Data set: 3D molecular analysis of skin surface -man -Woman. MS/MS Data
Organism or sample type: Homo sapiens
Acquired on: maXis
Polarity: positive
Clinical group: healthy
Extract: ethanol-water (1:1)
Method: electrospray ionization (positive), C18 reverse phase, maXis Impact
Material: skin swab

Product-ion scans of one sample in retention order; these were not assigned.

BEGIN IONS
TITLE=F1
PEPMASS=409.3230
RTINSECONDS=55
142.1209 567
160.1238 481
172.8894 444
188.0828 580
191.9866 432
200.1679 580
203.1097 456
206.0158 481
206.0958 543
218.1774 999
249.1266 506
261.9908 456
274.1205 530
276.2210 678
292.0828 580
315.1772 678
318.0313 617
321.9080 604
365.1457 493
389.3748 604
407.1342 444
407.1864 604
END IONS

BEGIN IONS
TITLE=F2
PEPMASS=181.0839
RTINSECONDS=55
111.1046 749
119.0863 519
124.0472 999
140.9608 941
141.9549 672
142.0308 845
149.0820 211
156.8543 768
159.0955 903
170.9715 250
END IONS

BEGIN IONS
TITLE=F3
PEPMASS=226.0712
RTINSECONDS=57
98.9541 174
118.0823 793
118.9669 682
131.0317 698
139.0417 872
140.8333 428
147.8308 999
158.0930 745
166.1221 539
167.0417 634
167.0828 206
169.9763 159
180.1150 682
182.9760 634
183.1214 682
185.9248 634
188.9600 777
207.0426 793
209.2534 317
219.9608 809
226.0710 698
END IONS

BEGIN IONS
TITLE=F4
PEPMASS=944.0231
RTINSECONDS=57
149.1452 465
156.0727 723
243.0511 844
349.8211 637
471.1748 775
490.0432 654
511.1116 620
687.0295 706
692.4180 672
742.8922 482
774.9517 534
789.3835 568
791.1122 241
806.8176 568
813.6720 654
832.3925 999
835.5361 155
852.7433 224
866.7537 465
881.6403 603
883.0886 689
888.0515 465
END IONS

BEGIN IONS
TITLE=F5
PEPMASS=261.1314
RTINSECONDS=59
93.9067 432
109.9894 381
131.0045 999
132.1000 515
142.0427 608
143.1097 381
146.0530 484
146.9949 515
166.9749 432
172.0584 432
189.1242 402
189.1708 371
198.1179 546
204.0781 402
221.0632 608
221.1579 525
223.0569 773
244.1194 669
245.0815 391
245.1157 360
259.0327 432
259.0743 463
END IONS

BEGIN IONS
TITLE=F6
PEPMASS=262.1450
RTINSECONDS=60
101.0857 494
112.0274 292
132.1002 965
148.9581 438
175.0919 438
181.1340 561
197.1275 539
198.1079 999
204.0869 348
205.0202 359
205.0857 528
205.1085 494
220.0818 494
223.0456 573
231.2318 146
END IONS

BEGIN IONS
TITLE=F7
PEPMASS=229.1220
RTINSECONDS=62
92.0395 455
108.0196 531
111.0919 506
116.0690 999
120.0917 620
130.9519 493
135.0208 430
141.9548 455
155.1194 708
158.9649 481
167.0647 506
178.9576 531
180.9923 442
183.1122 720
184.1218 607
185.1629 594
185.9870 556
195.0679 531
198.0813 506
199.0095 430
211.0040 582
213.0124 708
END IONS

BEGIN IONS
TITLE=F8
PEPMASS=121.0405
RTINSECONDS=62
102.0503 972
105.0637 999
END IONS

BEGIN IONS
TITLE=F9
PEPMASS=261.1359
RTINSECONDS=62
131.0020 490
132.1045 490
136.9190 358
148.0631 368
148.1115 377
166.9824 358
208.0287 424
213.0153 396
215.0358 641
215.1059 528
217.0336 349
223.0494 773
241.1466 302
243.0448 292
243.2310 349
244.1194 349
245.1684 320
246.0948 396
259.0228 283
259.0740 415
259.1701 283
261.1353 999
END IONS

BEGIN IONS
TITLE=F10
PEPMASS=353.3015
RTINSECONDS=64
128.0734 306
142.1161 362
158.0579 322
160.1313 435
170.1033 298
180.8929 290
210.0081 266
218.1754 258
233.0569 338
251.0118 395
261.0252 218
266.0185 282
291.1345 282
292.8688 395
294.1917 298
295.2661 346
310.0177 298
313.1875 121
333.3042 201
335.3529 266
336.1660 298
351.2838 999
END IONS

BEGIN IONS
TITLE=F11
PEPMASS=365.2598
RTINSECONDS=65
100.0717 84
103.9184 113
116.1060 127
126.1473 13
142.1209 89
160.1287 113
171.0626 103
188.0752 108
199.0657 140
221.0305 111
232.1575 324
243.9237 154
243.9983 105
251.0744 113
254.7424 35
269.0438 135
306.0756 149
320.1145 43
320.1999 116
351.2183 113
365.2648 999
END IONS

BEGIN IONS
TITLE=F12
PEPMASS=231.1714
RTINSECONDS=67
116.0694 801
118.0840 564
128.9487 979
132.1022 495
147.9420 356
151.1740 208
151.1960 99
154.9805 455
171.1457 336
178.0109 386
180.9892 188
183.1144 623
184.1109 425
185.1601 880
201.0951 485
209.0660 297
216.1637 445
229.0185 366
229.1188 999
231.1720 564
END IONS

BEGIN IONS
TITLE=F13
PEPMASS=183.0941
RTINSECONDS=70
111.9515 488
112.9560 411
124.0472 466
127.0373 477
129.0211 67
129.1136 633
133.0233 522
138.1700 178
141.9564 999
149.0989 500
152.1299 599
156.0826 633
163.0151 500
165.0874 422
169.8310 278
181.0727 844
END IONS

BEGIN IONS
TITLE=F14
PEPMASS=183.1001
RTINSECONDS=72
114.0905 108
141.1121 293
141.9561 229
145.1932 261
153.0543 293
167.1575 165
175.9725 223
181.0690 611
183.0978 999
END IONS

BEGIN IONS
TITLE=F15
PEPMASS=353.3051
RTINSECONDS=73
90.9886 578
111.1192 473
116.0695 618
123.0804 592
136.0774 434
143.1239 999
160.1327 618
218.1713 578
254.0631 407
259.0146 513
264.0467 486
271.1123 263
276.0052 434
279.9303 486
293.1653 421
336.7211 618
337.0133 486
338.3481 434
341.2278 605
351.2145 500
351.2859 881
353.3064 973
END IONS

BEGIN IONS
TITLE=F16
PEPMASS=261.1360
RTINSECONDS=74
112.9909 293
123.0803 380
132.0976 559
132.1548 240
134.1457 93
151.9261 40
155.9830 280
218.7726 226
223.0404 273
224.1388 306
224.2789 80
225.2217 153
243.1532 153
244.1100 133
246.1040 346
248.0309 173
259.0276 346
261.1349 999
END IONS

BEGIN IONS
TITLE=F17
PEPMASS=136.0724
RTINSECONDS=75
91.0151 494
116.1080 516
134.0835 362
134.1181 560
134.1780 198
136.0721 999
END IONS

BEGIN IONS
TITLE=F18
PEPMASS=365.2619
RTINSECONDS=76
131.0682 379
142.9880 285
145.0179 240
160.1362 544
161.1375 278
204.0748 240
214.9918 303
232.0734 76
232.1468 329
232.1947 202
247.0132 278
270.7267 266
288.0997 202
321.1545 253
326.9437 221
331.7833 228
346.1823 209
359.7802 114
363.3183 310
365.2639 999
END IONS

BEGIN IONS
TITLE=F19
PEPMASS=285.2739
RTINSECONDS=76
122.9081 442
129.1023 547
139.1189 568
154.1293 337
158.9924 463
182.1529 221
186.9788 347
190.1598 379
192.8808 505
192.9803 999
197.9747 442
227.2630 347
229.1239 579
238.0014 452
239.0310 410
240.0197 263
247.2541 421
265.1437 410
265.2572 347
266.9193 389
END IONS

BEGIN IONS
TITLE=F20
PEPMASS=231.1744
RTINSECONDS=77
100.9334 317
104.0197 299
114.9721 231
116.0736 299
118.0859 292
141.9641 305
147.0283 311
151.0075 347
159.9800 292
169.0433 347
183.1111 999
187.0332 256
187.9597 311
191.9679 292
196.0668 286
209.0688 286
210.9838 323
211.1024 536
229.0834 256
229.1161 755
229.1637 372
229.2233 299
END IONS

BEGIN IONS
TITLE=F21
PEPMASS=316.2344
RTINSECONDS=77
75.9232 784
99.9760 803
118.0913 881
130.9222 666
149.0550 881
149.0720 823
180.8900 607
198.0531 999
203.0243 960
208.1030 862
217.1389 940
221.1277 372
224.2102 960
227.0051 725
242.0806 627
244.2155 960
END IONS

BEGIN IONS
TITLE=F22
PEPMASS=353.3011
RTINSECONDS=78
103.0538 245
131.0019 440
139.9911 372
141.0622 135
152.8448 279
160.1317 372
184.1108 372
201.1260 296
207.0193 339
212.9482 245
218.1754 457
218.9197 161
219.1877 432
227.0231 144
248.9656 42
253.0043 178
291.1919 390
293.2092 127
296.2636 271
313.1661 347
351.2797 999
353.3030 525
END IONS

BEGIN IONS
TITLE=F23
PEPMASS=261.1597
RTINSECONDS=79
107.0888 862
127.1540 823
130.1243 745
131.0021 960
132.0634 921
132.0954 803
159.0854 686
163.0761 980
168.0437 686
169.0849 646
187.9245 999
188.1701 157
220.0876 705
221.0807 980
223.0499 783
244.1257 940
259.0164 862
END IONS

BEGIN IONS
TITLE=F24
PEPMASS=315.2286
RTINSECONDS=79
84.9970 174
122.9723 122
134.9931 111
140.0643 207
177.0089 126
194.9846 118
214.8638 189
218.1257 133
220.9979 100
225.0248 96
227.0444 130
227.8698 137
229.1483 141
246.0324 174
254.9584 170
265.0372 155
296.2366 111
297.9620 148
312.8039 89
312.8990 130
313.1771 130
315.2263 999
END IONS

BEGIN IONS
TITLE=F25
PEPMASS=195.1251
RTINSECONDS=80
105.0066 428
112.1200 387
114.0947 571
132.0405 387
136.0747 408
137.0821 560
144.1064 438
148.9921 459
150.9711 418
152.0243 408
154.9757 398
155.0897 438
156.9764 469
172.1314 449
173.0621 510
174.9838 408
175.1181 418
178.9576 418
192.9059 724
192.9812 459
193.0137 500
193.1603 999
END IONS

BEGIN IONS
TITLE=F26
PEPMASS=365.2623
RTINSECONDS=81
142.1232 98
159.9298 105
160.1332 177
183.0700 115
197.9272 89
226.9543 98
231.2254 93
232.1008 110
232.1532 350
233.1571 125
272.8927 98
277.0904 91
290.2250 146
293.2162 98
293.2401 108
303.1126 86
304.2155 96
310.0433 93
321.2153 103
326.8395 98
363.2206 91
365.2644 999
END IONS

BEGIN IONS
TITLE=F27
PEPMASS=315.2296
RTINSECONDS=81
112.9898 521
188.9516 633
193.0606 703
193.1906 225
201.1008 549
222.0047 591
224.0703 633
228.0769 225
240.0198 535
255.0376 563
255.0885 507
256.2818 999
259.1187 521
266.9161 633
277.1004 563
284.0841 675
END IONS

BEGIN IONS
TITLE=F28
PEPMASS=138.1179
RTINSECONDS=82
77.9586 823
93.0445 705
97.9548 881
121.0400 862
122.0712 999
126.9587 960
130.9997 529
132.8879 235
136.0703 823
END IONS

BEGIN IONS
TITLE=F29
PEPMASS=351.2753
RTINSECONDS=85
132.8926 779
179.0694 646
192.0280 631
194.0076 441
203.8165 779
218.1728 720
259.0278 543
273.0474 720
289.0331 470
291.0497 631
292.9780 793
297.0353 587
310.0260 999
313.1771 485
349.1773 676
END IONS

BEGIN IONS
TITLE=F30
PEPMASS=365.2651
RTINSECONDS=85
131.0750 129
142.1257 107
151.0078 124
151.0959 107
160.1313 543
201.2280 115
232.1193 146
232.1546 262
233.1559 163
237.9128 110
257.0633 107
265.1442 76
272.2097 79
291.9639 144
292.8146 118
304.2610 107
304.9695 79
317.0704 155
342.3170 166
345.2505 107
347.3206 104
365.2671 999
END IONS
